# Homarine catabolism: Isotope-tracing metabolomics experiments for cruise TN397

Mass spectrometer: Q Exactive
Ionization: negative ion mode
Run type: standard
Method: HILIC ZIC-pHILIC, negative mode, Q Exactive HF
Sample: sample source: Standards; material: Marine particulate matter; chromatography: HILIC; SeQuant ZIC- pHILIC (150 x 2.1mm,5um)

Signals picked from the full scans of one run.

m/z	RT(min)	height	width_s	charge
162.0301	14.55	6.0e4	68	-
255.1002	14.55	5.7e4	17	-
149.9618	14.55	4.0e4	17	-
107.0240	14.57	4.7e5	106	-
96.0556	14.57	2.5e5	183	-
173.0826	14.57	2.1e5	168	-
114.0186	14.57	1.9e5	124	-
110.0430	14.57	1.6e5	105	-
184.0623	14.57	1.3e5	57	-
183.0671	14.57	1.1e5	47	-
185.0828	14.57	1.1e5	10	-
148.0621	14.57	9.2e4	41	-
66.0166	14.57	7.8e4	19	-
119.0353	14.57	7.7e4	11	-
230.1048	14.57	7.0e4	21	-
172.0510	14.57	6.4e4	19	-
141.0297	14.57	6.1e4	19	-
199.0621	14.57	5.6e4	57	-
239.1055	14.57	5.6e4	44	-
91.0389	14.57	4.8e4	26	-
164.0652	14.57	4.8e4	41	-
83.0320	14.57	4.6e4	16	-
155.0454	14.57	4.1e4	15	-
176.0653	14.57	3.9e4	7	-
124.0506	14.59	5.2e5	209	1
198.0782	14.59	1.8e5	40	-
199.0735	14.59	7.6e4	46	-
185.0463	14.59	5.8e4	17	-
61.0431	14.59	5.4e4	8	-
112.0506	14.59	5.1e4	32	-
149.0712	14.59	4.8e4	13	-
232.0841	14.59	4.8e4	31	-
218.0681	14.59	4.8e4	10	-
178.0729	14.59	3.9e4	6	-
133.0398	14.60	1.9e5	203	-
83.9930	14.60	5.3e4	39	-
203.0572	14.60	4.1e4	15	-
177.0412	14.62	6.6e4	128	-
160.0702	14.62	5.1e4	9	-
218.1046	14.62	4.2e4	5	-
226.0733	14.62	4.0e4	11	-
139.0617	14.63	3.7e4	7	-
103.0291	14.63	3.7e4	20	-
137.0348	14.65	2.1e5	107	-
168.0772	14.65	6.0e4	29	-
164.0570	14.65	5.9e4	18	-
168.0409	14.65	5.6e4	14	-
61.0082	14.65	4.7e4	13	-
196.0625	14.66	8.1e4	25	-
121.0590	14.66	7.4e4	19	-
61.0271	14.68	1.0e5	36	-
61.0015	14.69	2.5e5	7	-
207.0884	14.69	3.9e4	8	-
109.0033	14.69	3.8e4	13	-
111.0189	14.74	2.5e5	73	-
96.0444	14.74	7.6e4	31	-
165.0410	14.74	5.5e4	20	-
255.1000	14.74	3.8e4	7	-
217.0728	14.75	4.2e4	15	-
98.9657	14.77	1.5e5	6	-
115.0026	14.77	5.0e4	15	-
93.0196	14.77	3.6e4	8	-
242.1049	14.79	5.0e4	15	-
117.0910	14.79	4.2e4	18	-
122.0543	14.79	4.2e4	8	-
127.0140	14.82	4.1e4	20	-
61.0006	14.83	5.1e5	29	-
138.0300	14.83	1.4e5	129	-
213.0736	14.83	9.2e4	6	-
122.0714	14.85	6.9e4	43	-
68.0242	14.85	6.3e4	8	-
180.0773	14.85	6.2e4	45	-
126.0187	14.85	4.1e4	19	-
182.0467	14.85	4.0e4	24	-
185.0463	14.85	3.8e4	9	-
61.0039	14.86	9.5e4	17	-
210.9079	14.86	7.6e4	14	-
176.9320	14.86	7.0e4	27	-
137.0711	14.86	5.0e4	42	-
96.9687	14.88	4.9e5	97	-
82.0481	14.88	6.5e4	8	-
155.0455	14.88	5.5e4	15	-
92.0260	14.88	5.1e4	5	-
243.1000	14.88	4.8e4	11	-
194.9056	14.88	3.8e4	11	-
153.0298	14.88	3.7e4	6	-
98.9548	14.89	2.7e5	21	-
61.0014	14.91	3.3e5	6	-
157.0114	14.91	6.9e4	44	-
123.0667	14.91	5.0e4	50	-
168.0408	14.91	4.9e4	8	-
196.9279	14.91	3.8e4	9	-
136.9391	14.92	3.7e5	23	-
194.9302	14.92	8.9e4	27	-
216.8968	14.94	7.9e4	16	-
252.9211	14.94	4.7e4	9	-
118.9410	14.96	1.1e5	25	-
123.0303	14.96	7.4e4	15	-
97.9584	14.96	6.2e4	13	-
125.0711	14.96	5.5e4	31	-
80.0107	14.96	4.5e4	6	-
219.0884	14.96	3.7e4	8	-
76.9869	14.97	5.2e5	5	-
61.0174	14.97	4.8e5	7	-
80.0242	14.97	9.4e4	23	-
188.0937	14.97	7.4e4	38	-
199.0622	14.97	4.7e4	10	-
146.0464	14.97	4.4e4	5	-
213.0892	15.00	9.7e4	27	-
138.9368	15.00	6.5e4	19	-
124.0141	15.00	5.5e4	10	-
99.0553	15.00	5.5e4	64	-
92.0130	15.00	4.2e4	36	-
158.0545	15.00	4.1e4	32	-
93.0196	15.00	3.9e4	9	-
207.0883	15.00	3.7e4	11	-
152.9169	15.03	1.0e5	23	-
214.0808	15.03	8.5e4	11	-
172.0703	15.03	4.9e4	31	-
61.0359	15.06	1.3e5	19	-
192.9719	15.06	4.3e4	8	-
124.0100	15.06	3.8e4	15	-
103.9978	15.08	7.6e4	47	-
141.0297	15.09	5.3e4	28	-
134.0462	15.09	4.4e4	18	-
190.0811	15.09	3.8e4	6	-
113.0233	15.09	3.6e4	17	-
119.0604	15.11	1.4e5	22	-
196.0625	15.11	8.6e4	25	-
158.0352	15.11	8.0e4	86	-
199.0621	15.11	6.5e4	6	-
203.0566	15.11	5.2e4	23	-
123.0383	15.11	4.7e4	18	-
94.9632	15.11	4.3e4	8	-
136.0143	15.11	3.9e4	4	-
134.0544	15.11	3.6e4	11	-
230.1048	15.13	7.2e4	55	-
185.0464	15.13	4.9e4	16	-
162.0301	15.13	4.2e4	7	-
167.0568	15.13	4.1e4	12	-
150.9586	15.14	3.9e4	7	-
213.0736	15.16	7.9e4	7	-
214.0803	15.16	7.1e4	10	-
171.1384	15.16	5.2e4	8	-
215.0936	15.16	4.3e4	6	-
211.0735	15.17	6.5e4	8	-
124.0587	15.17	5.2e4	7	-
109.0509	15.17	4.8e4	19	-
151.0698	15.17	4.7e4	11	-
229.0845	15.17	4.3e4	27	-
66.0166	15.19	6.8e4	10	-
118.0037	15.19	4.7e4	15	-
139.0616	15.19	4.7e4	14	-
168.0408	15.19	4.3e4	9	-
103.0390	15.20	3.4e5	135	-
172.9574	15.22	4.7e4	28	-
108.0274	15.22	4.3e4	8	-
110.0430	15.23	1.6e5	129	-
78.9579	15.23	1.2e5	12	-
166.9744	15.25	1.4e5	10	-
119.0479	15.25	4.8e4	14	-
224.0942	15.25	4.2e4	13	-
61.0019	15.28	2.3e5	6	-
88.9869	15.30	4.0e5	11	-
76.9688	15.30	1.4e5	100	-
128.9670	15.30	9.5e4	11	-
135.0384	15.30	4.9e4	23	-
237.0892	15.30	3.6e4	13	-
146.0464	15.31	5.3e4	12	-
122.0714	15.33	7.3e4	21	-
80.0242	15.33	7.3e4	62	-
112.0506	15.33	4.8e4	31	-
127.0140	15.33	4.7e4	9	-
82.0480	15.33	4.7e4	20	-
143.0354	15.34	9.9e4	6	-
167.0568	15.34	5.4e4	15	-
186.9581	15.34	4.8e4	9	-
164.0823	15.36	1.1e5	76	-
137.9398	15.36	4.7e4	15	-
132.0387	15.37	6.8e4	68	-
78.9177	15.37	5.5e4	68	-
114.0550	15.39	5.5e4	143	-
165.0409	15.39	4.5e4	12	-
168.0408	15.40	6.7e4	6	-
182.0467	15.40	5.7e4	6	-
93.0003	15.40	5.4e4	10	-
199.0734	15.40	5.1e4	6	-
107.0604	15.40	4.1e4	9	-
162.0302	15.43	6.3e4	14	-
171.1385	15.43	4.8e4	14	-
185.0463	15.43	4.5e4	12	-
239.1055	15.43	4.4e4	10	-
213.0891	15.45	7.2e4	13	-
157.0114	15.45	6.7e4	120	-
131.0435	15.45	4.3e4	34	-
272.9245	15.47	4.6e4	12	-
144.0195	15.47	4.1e4	18	-
178.0728	15.47	4.0e4	11	-
180.0773	15.48	6.5e4	31	-
83.9930	15.48	4.7e4	19	-
124.0587	15.51	4.7e4	14	-
153.0661	15.51	4.4e4	20	-
170.0466	15.51	4.3e4	15	-
213.0890	15.53	5.7e4	6	-
91.0389	15.53	5.1e4	12	-
123.0383	15.53	4.8e4	19	-
111.0553	15.54	4.4e5	134	-
83.0320	15.54	3.8e4	6	-
146.0464	15.54	3.8e4	6	-
116.0343	15.56	8.0e4	44	-
156.9423	15.56	6.5e4	71	-
118.0037	15.56	6.4e4	17	-
211.0735	15.56	5.6e4	25	-
226.0735	15.56	5.1e4	10	-
153.0297	15.56	4.9e4	20	-
149.0348	15.56	4.7e4	27	-
149.0714	15.56	3.7e4	8	-
210.0783	15.57	1.2e5	16	-
155.0454	15.57	6.4e4	10	-
137.0711	15.57	6.3e4	26	-
255.1002	15.57	5.1e4	15	-
182.0565	15.57	4.2e4	19	-
112.9846	15.57	3.9e4	7	-
61.0039	15.59	6.3e4	9	-
135.0384	15.59	5.6e4	6	-
168.0771	15.59	4.7e4	12	-
84.0192	15.60	2.4e5	40	-
61.0360	15.60	1.2e5	20	-
208.9496	15.60	4.4e4	16	-
99.0076	15.62	6.8e4	38	-
229.0845	15.62	4.8e4	13	-
125.0711	15.64	6.3e4	69	-
207.0884	15.64	4.6e4	6	-
167.0569	15.64	4.2e4	7	-
188.9540	15.64	3.9e4	13	-
149.0542	15.67	7.3e4	41	-
241.0845	15.67	6.6e4	19	-
199.0621	15.67	6.2e4	40	-
172.0510	15.67	5.7e4	29	-
239.1056	15.67	5.0e4	16	-
151.0697	15.67	4.7e4	7	-
176.0572	15.67	4.7e4	18	-
219.0884	15.67	4.3e4	8	-
158.0545	15.67	4.0e4	15	-
61.0368	15.68	7.4e4	4	-
147.0556	15.68	6.2e4	14	-
237.0893	15.68	5.9e4	5	-
61.0006	15.70	5.1e5	34	-
61.0271	15.70	1.1e5	25	-
137.9397	15.70	4.4e4	8	-
61.9981	15.71	1.1e5	56	-
94.9920	15.71	4.3e4	11	-
149.9619	15.73	5.6e4	20	-
226.0735	15.73	4.8e4	6	-
160.0702	15.73	3.6e4	5	-
168.0772	15.74	3.8e4	6	-
149.0714	15.79	3.6e4	12	-
146.0352	15.81	2.0e5	19	-
214.0795	15.81	8.3e4	21	-
68.0242	15.81	8.1e4	35	-
85.0032	15.81	6.9e4	40	-
112.0142	15.81	6.8e4	50	-
123.0302	15.81	6.6e4	23	-
211.0736	15.81	6.0e4	17	-
243.0999	15.81	5.7e4	17	-
256.9468	15.81	5.6e4	25	-
219.0885	15.81	5.2e4	19	-
135.0384	15.81	5.0e4	23	-
124.0587	15.81	5.0e4	27	-
92.0130	15.81	4.9e4	18	-
103.0289	15.81	4.7e4	9	-
238.8701	15.81	4.4e4	7	-
115.0027	15.81	4.2e4	18	-
122.0544	15.81	3.9e4	7	-
168.0407	15.81	3.6e4	6	-
210.0593	15.82	1.7e5	27	-
93.0196	15.82	8.6e4	23	-
240.8709	15.82	5.3e4	23	-
153.0661	15.82	4.5e4	11	-
172.9574	15.84	4.8e4	38	-
149.0348	15.85	5.0e4	35	-
61.0013	15.87	3.3e5	7	-
205.1595	15.87	5.9e4	46	-
164.0652	15.87	5.5e4	30	-
208.9497	15.87	3.9e4	20	-
112.0030	15.88	4.2e4	6	-
141.0297	15.90	5.6e4	50	-
119.0479	15.90	4.7e4	38	-
91.0389	15.90	4.3e4	6	-
168.0772	15.90	4.0e4	6	-
229.0845	15.90	3.9e4	6	-
155.0455	15.91	6.0e4	22	-
93.0003	15.91	5.4e4	37	-
203.0570	15.91	3.8e4	18	-
214.0803	15.93	1.0e5	33	-
256.9468	15.93	5.4e4	46	-
126.0185	15.93	3.9e4	6	-
61.0272	15.96	1.1e5	15	-
61.0174	15.97	4.0e5	8	-
78.9177	15.97	5.4e4	6	-
103.0291	15.97	4.4e4	6	-
199.0735	15.99	4.2e4	13	-
112.9845	16.01	4.1e4	26	-
188.0937	16.02	4.6e4	19	-
61.0368	16.04	6.6e4	8	-
176.0460	16.04	6.4e4	24	-
112.0506	16.04	5.4e4	8	-
239.1050	16.04	5.0e4	12	-
172.0510	16.04	5.0e4	14	-
237.1243	16.04	4.4e4	14	-
151.0697	16.04	4.3e4	7	-
127.0140	16.04	4.2e4	33	-
228.0698	16.05	5.4e4	38	-
222.9295	16.05	5.1e4	13	-
91.0389	16.05	4.8e4	7	-
172.9763	16.07	9.8e4	56	-
124.0147	16.07	5.8e4	27	-
123.0383	16.08	4.6e4	8	-
94.9632	16.10	4.9e4	16	-
91.0307	16.11	4.4e4	7	-
148.9611	16.13	2.9e5	152	-
227.0575	16.13	3.9e4	10	-
199.0621	16.14	6.1e4	18	-
168.0772	16.14	3.8e4	7	-
226.8802	16.14	3.7e4	6	-
61.0269	16.17	9.8e4	10	-
132.0387	16.17	4.9e4	13	-
149.9619	16.17	4.8e4	19	-
126.0187	16.17	4.6e4	24	-
150.9587	16.19	4.3e4	25	-
135.9701	16.19	4.0e4	9	-
185.0463	16.19	3.9e4	7	-
76.9902	16.22	3.1e5	112	-
214.0811	16.22	8.7e4	13	-
177.0411	16.24	5.0e4	6	-
99.9247	16.24	4.0e4	14	-
151.0697	16.24	3.6e4	11	-
61.0175	16.25	3.4e5	6	-
112.0505	16.25	4.4e4	6	-
165.0408	16.25	4.1e4	41	-
102.0186	16.25	3.9e4	11	-
172.0510	16.28	5.0e4	22	-
113.0234	16.28	4.4e4	11	-
155.0454	16.30	4.2e4	6	-
119.0604	16.31	1.0e5	25	-
171.1385	16.31	5.5e4	20	-
101.0597	16.33	1.8e5	229	-
213.0881	16.33	5.4e4	9	-
114.0551	16.33	4.8e4	20	-
208.9497	16.33	4.5e4	19	-
199.0735	16.34	4.5e4	9	-
93.0002	16.34	4.2e4	7	-
162.0302	16.36	5.2e4	19	-
229.0844	16.36	3.9e4	6	-
107.0240	16.39	3.9e5	6	-
141.0297	16.39	7.0e4	47	-
164.0571	16.39	4.4e4	11	-
239.1054	16.39	3.6e4	15	-
83.0320	16.41	7.0e4	12	-
172.9573	16.41	5.1e4	11	-
213.0892	16.41	4.8e4	6	-
153.0662	16.41	4.2e4	5	-
99.9247	16.41	3.8e4	8	-
61.0042	16.42	6.3e4	18	-
170.0466	16.42	4.3e4	11	-
127.0139	16.44	4.1e4	11	-
96.0272	16.45	4.1e4	14	-
99.0189	16.47	3.4e5	73	-
190.0618	16.47	5.1e4	8	-
218.0682	16.47	4.5e4	8	-
124.0397	16.47	4.3e4	7	-
207.0886	16.47	4.0e4	6	-
129.0184	16.48	7.0e4	13	-
125.0711	16.48	5.5e4	31	-
185.0463	16.48	4.4e4	11	-
122.0714	16.50	7.1e4	22	-
92.0130	16.50	4.7e4	44	-
107.0240	16.52	4.0e5	8	-
61.0360	16.52	1.2e5	78	-
61.0272	16.52	1.0e5	29	-
177.0412	16.52	7.2e4	22	-
131.0435	16.52	5.5e4	29	-
123.0666	16.52	4.8e4	17	-
61.0020	16.53	2.7e5	6	-
82.9598	16.53	7.3e4	63	-
176.0460	16.53	6.0e4	12	-
139.0617	16.53	5.0e4	14	-
92.0495	16.55	1.5e5	100	-
214.0811	16.55	1.0e5	22	-
99.0077	16.55	5.7e4	88	-
171.1384	16.55	4.1e4	20	-
215.0740	16.56	1.4e5	8	-
68.0242	16.56	9.4e4	16	-
112.0142	16.56	8.2e4	30	-
126.0187	16.56	5.8e4	13	-
229.0845	16.56	4.8e4	9	-
96.9590	16.58	2.0e5	64	-
140.9647	16.58	1.3e5	93	-
85.0396	16.58	1.0e5	24	-
93.0196	16.59	9.9e4	20	-
